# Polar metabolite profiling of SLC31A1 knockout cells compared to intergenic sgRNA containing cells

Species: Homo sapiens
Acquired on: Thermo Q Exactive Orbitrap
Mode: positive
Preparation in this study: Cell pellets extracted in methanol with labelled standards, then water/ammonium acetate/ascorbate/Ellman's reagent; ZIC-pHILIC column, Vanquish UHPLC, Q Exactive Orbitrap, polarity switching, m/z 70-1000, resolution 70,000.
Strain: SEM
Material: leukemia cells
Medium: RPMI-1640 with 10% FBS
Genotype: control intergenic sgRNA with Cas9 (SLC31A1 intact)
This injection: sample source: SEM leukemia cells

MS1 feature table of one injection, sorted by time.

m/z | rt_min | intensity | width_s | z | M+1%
84.731 | 1.60 | 3.5e5 | 9 | - | -
420.331 | 1.60 | 2.1e5 | 10 | - | -
88.512 | 1.60 | 2.0e5 | 7 | - | -
653.549 | 1.60 | 2.0e5 | 8 | - | -
82.727 | 1.60 | 1.6e5 | 6 | - | -
822.633 | 1.61 | 1.1e6 | 21 | 1 | 55
84.284 | 1.61 | 8.3e5 | 18 | - | -
369.351 | 1.61 | 6.4e5 | 11 | 1 | 36
778.535 | 1.61 | 5.6e5 | 10 | - | -
692.294 | 1.61 | 5.0e5 | 10 | - | -
742.537 | 1.61 | 4.9e5 | 20 | - | -
81.618 | 1.61 | 3.6e5 | 21 | - | -
121.028 | 1.61 | 3.2e5 | 9 | - | -
90.290 | 1.61 | 3.2e5 | 10 | - | -
71.085 | 1.61 | 2.6e5 | 7 | - | -
800.647 | 1.61 | 2.3e5 | 9 | - | -
92.620 | 1.61 | 2.2e5 | 9 | - | -
88.288 | 1.61 | 2.0e5 | 8 | - | -
775.637 | 1.63 | 1.0e6 | 29 | - | -
87.734 | 1.63 | 9.8e5 | 10 | - | -
321.315 | 1.63 | 6.8e5 | 10 | - | -
817.647 | 1.63 | 6.8e5 | 22 | 1 | 42
754.534 | 1.63 | 5.6e5 | 11 | 1 | 56
764.520 | 1.63 | 4.5e5 | 24 | - | -
864.640 | 1.63 | 4.2e5 | 17 | - | -
676.545 | 1.63 | 4.1e5 | 10 | - | -
319.299 | 1.63 | 3.7e5 | 14 | - | -
78.503 | 1.63 | 3.6e5 | 10 | - | -
702.537 | 1.63 | 3.5e5 | 10 | - | -
163.148 | 1.63 | 3.1e5 | 9 | - | -
262.143 | 1.63 | 3.1e5 | 7 | - | -
884.611 | 1.63 | 3.0e5 | 10 | - | -
648.627 | 1.63 | 3.0e5 | 35 | - | -
175.148 | 1.63 | 2.5e5 | 8 | - | -
397.346 | 1.63 | 2.3e5 | 12 | - | -
741.524 | 1.63 | 2.1e5 | 9 | - | -
190.144 | 1.63 | 2.0e5 | 6 | - | -
791.622 | 1.65 | 1.1e6 | 25 | - | -
84.507 | 1.65 | 1.0e6 | 22 | - | -
804.551 | 1.65 | 8.3e5 | 15 | - | -
87.398 | 1.65 | 7.2e5 | 18 | - | -
820.582 | 1.65 | 6.9e5 | 16 | 1 | 47
81.505 | 1.65 | 6.0e5 | 9 | - | -
824.613 | 1.65 | 5.9e5 | 18 | - | -
277.179 | 1.65 | 4.4e5 | 41 | - | -
365.135 | 1.65 | 4.4e5 | 17 | - | -
388.211 | 1.65 | 4.3e5 | 22 | - | -
84.618 | 1.65 | 4.2e5 | 25 | - | -
764.556 | 1.65 | 4.0e5 | 12 | - | -
568.217 | 1.65 | 3.9e5 | 8 | - | -
810.677 | 1.65 | 3.6e5 | 18 | - | -
738.540 | 1.65 | 3.0e5 | 12 | - | -
92.844 | 1.65 | 2.6e5 | 10 | - | -
305.247 | 1.67 | 1.0e6 | 23 | 1 | 30
730.572 | 1.67 | 1.0e6 | 24 | - | -
720.550 | 1.67 | 8.9e5 | 22 | 1 | 60
799.601 | 1.67 | 7.2e5 | 20 | - | -
165.082 | 1.67 | 6.6e5 | 16 | - | -
729.590 | 1.67 | 4.5e5 | 8 | - | -
165.079 | 1.67 | 4.2e5 | 18 | - | -
664.527 | 1.67 | 4.0e5 | 15 | - | -
438.378 | 1.67 | 3.3e5 | 9 | - | -
690.540 | 1.69 | 9.7e5 | 17 | 1 | 70
771.605 | 1.69 | 7.4e5 | 21 | - | -
370.331 | 1.69 | 7.4e5 | 15 | - | -
731.604 | 1.69 | 7.0e5 | 20 | - | -
149.038 | 1.69 | 5.3e5 | 8 | - | -
346.164 | 1.69 | 5.2e5 | 23 | - | -
185.077 | 1.69 | 5.1e5 | 15 | - | -
468.389 | 1.69 | 4.7e5 | 10 | - | -
692.521 | 1.69 | 3.6e5 | 15 | - | -
825.653 | 1.69 | 3.5e5 | 8 | - | -
92.732 | 1.69 | 3.3e5 | 8 | - | -
84.396 | 1.69 | 3.2e5 | 6 | - | -
82.955 | 1.69 | 3.2e5 | 15 | - | -
191.143 | 1.69 | 3.0e5 | 10 | - | -
506.529 | 1.69 | 2.8e5 | 15 | - | -
556.441 | 1.69 | 2.7e5 | 8 | - | -
675.541 | 1.71 | 1.0e6 | 18 | - | -
692.556 | 1.71 | 1.0e6 | 20 | 1 | 45
466.175 | 1.71 | 9.4e5 | 13 | - | -
736.575 | 1.71 | 9.3e5 | 21 | 1 | 27
334.310 | 1.71 | 8.5e5 | 15 | - | -
287.236 | 1.71 | 7.6e5 | 17 | - | -
780.586 | 1.71 | 7.2e5 | 22 | - | -
842.658 | 1.71 | 6.9e5 | 26 | 1 | 50
771.569 | 1.71 | 6.4e5 | 22 | - | -
438.972 | 1.71 | 6.4e5 | 11 | - | -
322.245 | 1.71 | 5.8e5 | 19 | - | -
313.321 | 1.71 | 4.5e5 | 18 | - | -
368.315 | 1.71 | 4.3e5 | 22 | - | -
78.285 | 1.71 | 4.0e5 | 19 | - | -
716.522 | 1.71 | 3.5e5 | 16 | - | -
84.731 | 1.71 | 3.4e5 | 13 | - | -
759.605 | 1.71 | 3.4e5 | 11 | - | -
85.394 | 1.71 | 3.0e5 | 17 | - | -
387.192 | 1.73 | 9.3e5 | 15 | - | -
352.160 | 1.73 | 9.3e5 | 14 | - | -
78.174 | 1.73 | 7.5e5 | 14 | - | -
378.968 | 1.73 | 7.4e5 | 10 | - | -
779.575 | 1.73 | 7.3e5 | 21 | - | -
811.665 | 1.73 | 5.5e5 | 20 | - | -
392.253 | 1.73 | 5.1e5 | 14 | - | -
740.521 | 1.73 | 4.7e5 | 16 | - | -
315.273 | 1.73 | 4.6e5 | 13 | - | -
652.456 | 1.73 | 4.5e5 | 17 | - | -
782.600 | 1.73 | 4.1e5 | 15 | - | -
731.574 | 1.73 | 3.7e5 | 18 | - | -
251.200 | 1.73 | 3.4e5 | 21 | - | -
728.521 | 1.73 | 3.0e5 | 14 | - | -
83.036 | 1.73 | 2.4e5 | 6 | - | -
425.010 | 1.75 | 1.0e6 | 10 | - | -
866.037 | 1.75 | 1.0e6 | 7 | - | -
329.004 | 1.75 | 9.8e5 | 18 | - | -
689.557 | 1.75 | 5.8e5 | 24 | - | -
275.112 | 1.75 | 4.9e5 | 11 | - | -
717.588 | 1.75 | 4.9e5 | 22 | - | -
787.662 | 1.75 | 4.7e5 | 15 | - | -
749.583 | 1.75 | 4.7e5 | 24 | - | -
870.992 | 1.75 | 4.5e5 | 9 | - | -
362.186 | 1.75 | 4.5e5 | 21 | - | -
841.646 | 1.75 | 4.5e5 | 18 | - | -
338.268 | 1.75 | 4.5e5 | 16 | - | -
297.242 | 1.75 | 4.0e5 | 19 | - | -
84.283 | 1.75 | 3.2e5 | 15 | - | -
140.011 | 1.75 | 3.2e5 | 13 | - | -
327.007 | 1.77 | 9.9e5 | 18 | - | -
446.992 | 1.77 | 9.6e5 | 11 | - | -
235.169 | 1.77 | 8.3e5 | 22 | - | -
502.040 | 1.77 | 8.0e5 | 10 | - | -
764.601 | 1.77 | 7.2e5 | 20 | - | -
277.216 | 1.77 | 6.5e5 | 10 | - | -
187.148 | 1.77 | 5.9e5 | 15 | - | -
256.227 | 1.77 | 5.9e5 | 16 | - | -
462.966 | 1.77 | 5.7e5 | 9 | - | -
449.148 | 1.77 | 5.3e5 | 9 | - | -
972.731 | 1.77 | 5.2e5 | 21 | - | -
189.164 | 1.77 | 5.1e5 | 22 | - | -
291.195 | 1.77 | 5.1e5 | 20 | - | -
320.230 | 1.77 | 4.6e5 | 14 | - | -
331.002 | 1.77 | 4.3e5 | 9 | - | -
148.051 | 1.77 | 4.1e5 | 11 | - | -
803.632 | 1.77 | 4.1e5 | 24 | - | -
87.509 | 1.77 | 3.8e5 | 26 | - | -
78.779 | 1.77 | 3.7e5 | 15 | - | -
427.007 | 1.77 | 3.5e5 | 7 | - | -
281.174 | 1.79 | 1.1e6 | 18 | - | -
332.133 | 1.79 | 9.4e5 | 14 | - | -
282.206 | 1.79 | 9.0e5 | 22 | - | -
163.082 | 1.79 | 7.6e5 | 10 | - | -
776.607 | 1.79 | 6.5e5 | 22 | - | -
78.174 | 1.79 | 5.9e5 | 5 | - | -
209.117 | 1.79 | 5.7e5 | 14 | - | -
258.148 | 1.79 | 5.3e5 | 17 | - | -
299.161 | 1.79 | 3.5e5 | 6 | - | -
366.300 | 1.79 | 3.4e5 | 17 | - | -
522.355 | 1.81 | 8.1e5 | 23 | - | -
171.138 | 1.81 | 7.7e5 | 10 | - | -
73.076 | 1.81 | 7.7e5 | 24 | - | -
219.174 | 1.81 | 7.4e5 | 16 | - | -
316.211 | 1.81 | 7.4e5 | 13 | - | -
353.078 | 1.81 | 6.3e5 | 18 | - | -
279.231 | 1.81 | 5.6e5 | 19 | - | -
350.305 | 1.81 | 4.6e5 | 21 | - | -
107.085 | 1.81 | 4.6e5 | 17 | - | -
824.648 | 1.81 | 4.5e5 | 22 | - | -
316.198 | 1.81 | 4.3e5 | 17 | - | -
275.200 | 1.81 | 4.3e5 | 15 | - | -
90.066 | 1.81 | 4.1e5 | 13 | - | -
195.138 | 1.81 | 4.0e5 | 24 | - | -
251.164 | 1.81 | 3.8e5 | 20 | - | -
453.367 | 1.81 | 3.7e5 | 7 | - | -
293.174 | 1.81 | 3.6e5 | 14 | - | -
530.287 | 1.81 | 3.4e5 | 9 | - | -
733.589 | 1.81 | 3.4e5 | 16 | - | -
101.071 | 1.82 | 7.9e5 | 22 | - | -
247.169 | 1.82 | 7.0e5 | 14 | - | -
335.221 | 1.82 | 5.9e5 | 18 | - | -
295.226 | 1.82 | 5.4e5 | 19 | - | -
243.183 | 1.82 | 5.1e5 | 9 | - | -
359.148 | 1.82 | 4.9e5 | 29 | - | -
309.206 | 1.82 | 4.5e5 | 15 | - | -
221.117 | 1.82 | 4.2e5 | 25 | - | -
162.076 | 1.82 | 4.1e5 | 14 | - | -
345.205 | 1.82 | 4.0e5 | 17 | - | -
395.036 | 1.82 | 3.7e5 | 8 | - | -
295.190 | 1.82 | 3.5e5 | 6 | - | -
345.274 | 1.82 | 3.4e5 | 6 | - | -
211.180 | 1.82 | 2.6e5 | 39 | - | -
301.216 | 1.84 | 1.1e6 | 23 | - | -
278.094 | 1.84 | 6.9e5 | 9 | - | -
266.183 | 1.84 | 6.6e5 | 17 | - | -
306.125 | 1.84 | 6.3e5 | 13 | - | -
106.013 | 1.84 | 6.3e5 | 13 | - | -
237.112 | 1.84 | 5.6e5 | 9 | - | -
121.101 | 1.84 | 5.5e5 | 23 | - | -
255.122 | 1.84 | 4.9e5 | 13 | - | -
217.158 | 1.84 | 4.5e5 | 15 | - | -
289.216 | 1.84 | 4.2e5 | 23 | - | -
329.211 | 1.84 | 4.1e5 | 11 | - | -
98.984 | 1.84 | 4.0e5 | 24 | - | -
122.071 | 1.84 | 3.7e5 | 25 | - | -
131.085 | 1.84 | 3.5e5 | 25 | - | -
755.574 | 1.84 | 3.4e5 | 15 | - | -
135.117 | 1.84 | 3.3e5 | 24 | - | -
336.253 | 1.84 | 3.1e5 | 7 | - | -
177.091 | 1.84 | 3.0e5 | 13 | - | -
508.376 | 1.84 | 2.7e5 | 10 | - | -
315.195 | 1.86 | 1.1e6 | 24 | - | -
117.091 | 1.86 | 1.1e6 | 9 | - | -
317.211 | 1.86 | 1.1e6 | 18 | - | -
263.164 | 1.86 | 1.0e6 | 17 | - | -
549.978 | 1.86 | 9.1e5 | 9 | - | -
215.143 | 1.86 | 8.2e5 | 18 | - | -
149.071 | 1.86 | 7.4e5 | 14 | - | -
249.184 | 1.86 | 7.1e5 | 14 | - | -
219.101 | 1.86 | 6.2e5 | 21 | - | -
293.211 | 1.86 | 6.2e5 | 18 | - | -
163.083 | 1.86 | 5.9e5 | 6 | - | -
309.227 | 1.86 | 5.7e5 | 11 | - | -
119.085 | 1.86 | 5.1e5 | 18 | - | -
181.122 | 1.86 | 4.8e5 | 20 | - | -
78.174 | 1.86 | 4.5e5 | 6 | - | -
287.200 | 1.86 | 4.3e5 | 20 | - | -
237.185 | 1.86 | 3.9e5 | 20 | - | -
280.263 | 1.86 | 3.6e5 | 21 | - | -
292.109 | 1.86 | 3.5e5 | 5 | - | -
482.323 | 1.86 | 3.2e5 | 21 | - | -
115.112 | 1.86 | 2.8e5 | 6 | - | -
291.231 | 1.86 | 2.6e5 | 21 | - | -
253.180 | 1.86 | 2.5e5 | 10 | - | -
192.138 | 1.88 | 5.9e5 | 14 | - | -
118.068 | 1.88 | 5.9e5 | 17 | - | -
209.060 | 1.88 | 5.8e5 | 11 | - | -
133.101 | 1.88 | 5.2e5 | 21 | - | -
305.211 | 1.88 | 5.2e5 | 11 | - | -
261.184 | 1.88 | 4.3e5 | 16 | - | -
318.214 | 1.88 | 4.2e5 | 13 | - | -
266.084 | 1.88 | 4.1e5 | 14 | - | -
123.117 | 1.88 | 4.0e5 | 28 | - | -
269.211 | 1.88 | 3.9e5 | 9 | - | -
223.169 | 1.88 | 3.7e5 | 15 | - | -
244.206 | 1.88 | 3.5e5 | 16 | - | -
269.138 | 1.88 | 3.4e5 | 11 | - | -
551.974 | 1.88 | 3.2e5 | 5 | - | -
307.226 | 1.88 | 3.1e5 | 9 | - | -
256.154 | 1.88 | 3.1e5 | 6 | - | -
153.090 | 1.88 | 3.0e5 | 5 | - | -
272.185 | 1.88 | 2.8e5 | 15 | - | -
181.086 | 1.88 | 2.6e5 | 11 | - | -
171.102 | 1.88 | 2.2e5 | 11 | - | -
99.055 | 1.90 | 3.9e5 | 36 | - | -
321.205 | 1.90 | 3.9e5 | 15 | - | -
191.179 | 1.90 | 3.6e5 | 16 | - | -
191.143 | 1.90 | 3.6e5 | 17 | - | -
283.165 | 1.90 | 3.5e5 | 8 | - | -
95.085 | 1.90 | 2.8e5 | 20 | - | -
207.138 | 1.90 | 2.6e5 | 9 | - | -
175.148 | 1.92 | 1.0e6 | 22 | - | -
217.107 | 1.92 | 9.6e5 | 10 | - | -
214.180 | 1.92 | 8.7e5 | 25 | - | -
209.153 | 1.92 | 7.7e5 | 29 | - | -
123.080 | 1.92 | 7.2e5 | 24 | - | -
501.114 | 1.92 | 6.3e5 | 15 | - | -
255.159 | 1.92 | 5.7e5 | 9 | - | -
276.159 | 1.92 | 5.1e5 | 15 | - | -
333.205 | 1.92 | 4.7e5 | 28 | - | -
81.394 | 1.92 | 4.6e5 | 12 | - | -
207.159 | 1.92 | 4.1e5 | 8 | - | -
271.205 | 1.92 | 3.7e5 | 20 | - | -
702.538 | 1.92 | 3.2e5 | 6 | - | -
331.153 | 1.92 | 2.8e5 | 14 | - | -
365.206 | 1.92 | 2.7e5 | 36 | - | -
371.326 | 1.92 | 2.7e5 | 17 | - | -
161.132 | 1.92 | 2.2e5 | 16 | - | -
163.133 | 1.94 | 1.0e6 | 8 | - | -
487.098 | 1.94 | 4.0e5 | 18 | - | -
246.068 | 1.94 | 3.6e5 | 8 | - | -
137.096 | 1.94 | 3.3e5 | 20 | - | -
151.112 | 1.94 | 3.3e5 | 23 | - | -
165.091 | 1.94 | 2.8e5 | 20 | - | -
123.044 | 1.94 | 2.8e5 | 8 | - | -
139.075 | 1.94 | 2.2e5 | 12 | - | -
356.013 | 1.96 | 1.1e6 | 10 | - | -
233.080 | 1.96 | 9.2e5 | 13 | - | -
254.211 | 1.96 | 8.5e5 | 10 | - | -
299.200 | 1.96 | 8.2e5 | 22 | - | -
228.123 | 1.96 | 5.0e5 | 13 | - | -
272.222 | 1.96 | 4.1e5 | 12 | - | -
241.170 | 1.96 | 3.8e5 | 15 | - | -
97.076 | 1.96 | 3.3e5 | 21 | - | -
125.082 | 1.96 | 3.3e5 | 45 | - | -
760.609 | 1.96 | 3.0e5 | 9 | - | -
138.066 | 1.96 | 3.0e5 | 16 | - | -
107.070 | 1.96 | 2.2e5 | 6 | - | -
257.222 | 1.98 | 5.9e5 | 13 | - | -
91.054 | 1.98 | 5.0e5 | 9 | - | -
189.069 | 1.98 | 4.5e5 | 8 | - | -
321.019 | 1.98 | 3.6e5 | 9 | - | -
169.086 | 1.98 | 3.3e5 | 17 | - | -
175.075 | 1.98 | 2.5e5 | 14 | - | -
302.219 | 1.98 | 2.4e5 | 10 | - | -
115.075 | 1.98 | 2.4e5 | 18 | - | -
137.060 | 2.00 | 7.6e5 | 28 | - | -
392.170 | 2.00 | 6.6e5 | 10 | - | -
352.132 | 2.00 | 6.3e5 | 9 | - | -
373.061 | 2.00 | 5.7e5 | 7 | - | -
240.195 | 2.00 | 5.3e5 | 12 | - | -
252.060 | 2.00 | 4.7e5 | 7 | - | -
109.101 | 2.00 | 4.6e5 | 32 | - | -
307.110 | 2.00 | 4.5e5 | 7 | - | -
663.452 | 2.00 | 3.7e5 | 40 | - | -
177.127 | 2.00 | 3.4e5 | 13 | - | -
285.221 | 2.00 | 3.1e5 | 7 | - | -
189.091 | 2.00 | 3.1e5 | 21 | - | -
352.247 | 2.00 | 2.8e5 | 13 | - | -
258.206 | 2.00 | 2.7e5 | 6 | - | -
117.054 | 2.00 | 2.7e5 | 5 | - | -
327.141 | 2.00 | 2.4e5 | 8 | - | -
413.188 | 2.00 | 2.1e5 | 13 | - | -
111.080 | 2.00 | 2.1e5 | 10 | - | -
757.554 | 2.00 | 1.8e5 | 9 | - | -
183.101 | 2.02 | 8.9e5 | 9 | - | -
438.168 | 2.02 | 8.3e5 | 9 | - | -
331.190 | 2.02 | 8.1e5 | 13 | - | -
432.279 | 2.02 | 5.2e5 | 9 | - | -
357.132 | 2.02 | 4.7e5 | 18 | - | -
237.169 | 2.02 | 4.5e5 | 7 | - | -
242.175 | 2.02 | 4.1e5 | 17 | - | -
286.201 | 2.02 | 3.1e5 | 12 | - | -
270.170 | 2.02 | 2.0e5 | 8 | - | -
347.015 | 2.02 | 1.9e5 | 5 | - | -
318.206 | 2.02 | 1.8e5 | 5 | - | -
473.083 | 2.04 | 8.3e5 | 14 | 1 | 28
184.052 | 2.04 | 6.3e5 | 9 | - | -
155.106 | 2.04 | 5.0e5 | 32 | - | -
230.117 | 2.04 | 4.0e5 | 8 | - | -
207.124 | 2.04 | 3.7e5 | 42 | - | -
341.138 | 2.05 | 3.4e5 | 23 | - | -
243.206 | 2.05 | 3.2e5 | 8 | - | -
274.150 | 2.05 | 2.4e5 | 17 | - | -
225.196 | 2.05 | 2.3e5 | 15 | - | -
245.174 | 2.05 | 2.1e5 | 6 | - | -
186.049 | 2.05 | 2.1e5 | 6 | - | -
388.253 | 2.07 | 8.5e5 | 9 | - | -
208.169 | 2.07 | 7.9e5 | 8 | - | -
309.126 | 2.07 | 6.6e5 | 9 | - | -
375.143 | 2.07 | 4.1e5 | 9 | - | -
227.164 | 2.07 | 4.0e5 | 9 | - | -
240.232 | 2.07 | 3.8e5 | 13 | - | -
207.149 | 2.07 | 2.7e5 | 9 | - | -
399.173 | 2.07 | 2.2e5 | 8 | - | -
170.092 | 2.07 | 2.1e5 | 8 | - | -
212.201 | 2.07 | 1.9e5 | 12 | - | -
139.112 | 2.07 | 1.8e5 | 12 | - | -
151.098 | 2.07 | 1.7e5 | 9 | - | -
371.315 | 2.07 | 1.6e5 | 10 | - | -
193.143 | 2.09 | 7.8e5 | 8 | - | -
266.172 | 2.09 | 7.1e5 | 8 | - | -
103.086 | 2.09 | 6.6e5 | 14 | - | -
163.148 | 2.09 | 6.6e5 | 9 | - | -
181.159 | 2.09 | 5.0e5 | 14 | - | -
180.102 | 2.09 | 4.1e5 | 17 | - | -
266.222 | 2.09 | 3.3e5 | 13 | - | -
167.093 | 2.09 | 3.0e5 | 14 | - | -
254.087 | 2.09 | 2.5e5 | 7 | - | -
113.071 | 2.09 | 2.3e5 | 8 | - | -
297.184 | 2.09 | 2.1e5 | 13 | - | -
282.278 | 2.09 | 1.8e5 | 13 | - | -
213.148 | 2.09 | 1.3e5 | 9 | - | -
395.994 | 2.11 | 4.7e5 | 9 | - | -
391.138 | 2.11 | 3.0e5 | 9 | - | -
228.159 | 2.11 | 3.0e5 | 9 | - | -
138.128 | 2.11 | 2.4e5 | 7 | - | -
142.123 | 2.11 | 2.2e5 | 20 | - | -
138.055 | 2.11 | 1.9e5 | 5 | - | -
344.227 | 2.13 | 1.1e6 | 8 | - | -
165.031 | 2.13 | 5.5e5 | 7 | - | -
89.060 | 2.13 | 3.7e5 | 8 | - | -
413.021 | 2.13 | 3.0e5 | 9 | - | -
327.201 | 2.13 | 2.9e5 | 7 | - | -
491.039 | 2.13 | 2.7e5 | 10 | - | -
161.096 | 2.13 | 2.5e5 | 21 | - | -
179.092 | 2.13 | 2.1e5 | 9 | - | -
179.070 | 2.13 | 2.1e5 | 25 | - | -
354.238 | 2.13 | 1.7e5 | 5 | - | -
315.264 | 2.15 | 2.8e5 | 12 | - | -
310.212 | 2.15 | 1.8e5 | 6 | - | -
251.175 | 2.17 | 5.4e5 | 10 | - | -
199.082 | 2.17 | 2.4e5 | 16 | - | -
327.982 | 2.17 | 2.3e5 | 5 | - | -
194.154 | 2.17 | 2.0e5 | 8 | - | -
443.197 | 2.17 | 2.0e5 | 10 | - | -
154.123 | 2.17 | 1.8e5 | 37 | - | -
156.102 | 2.17 | 1.3e5 | 53 | - | -
283.175 | 2.19 | 1.0e6 | 7 | - | -
300.201 | 2.19 | 8.8e5 | 8 | - | -
310.248 | 2.19 | 5.8e5 | 13 | - | -
299.076 | 2.19 | 4.8e5 | 7 | - | -
190.119 | 2.19 | 4.8e5 | 7 | - | -
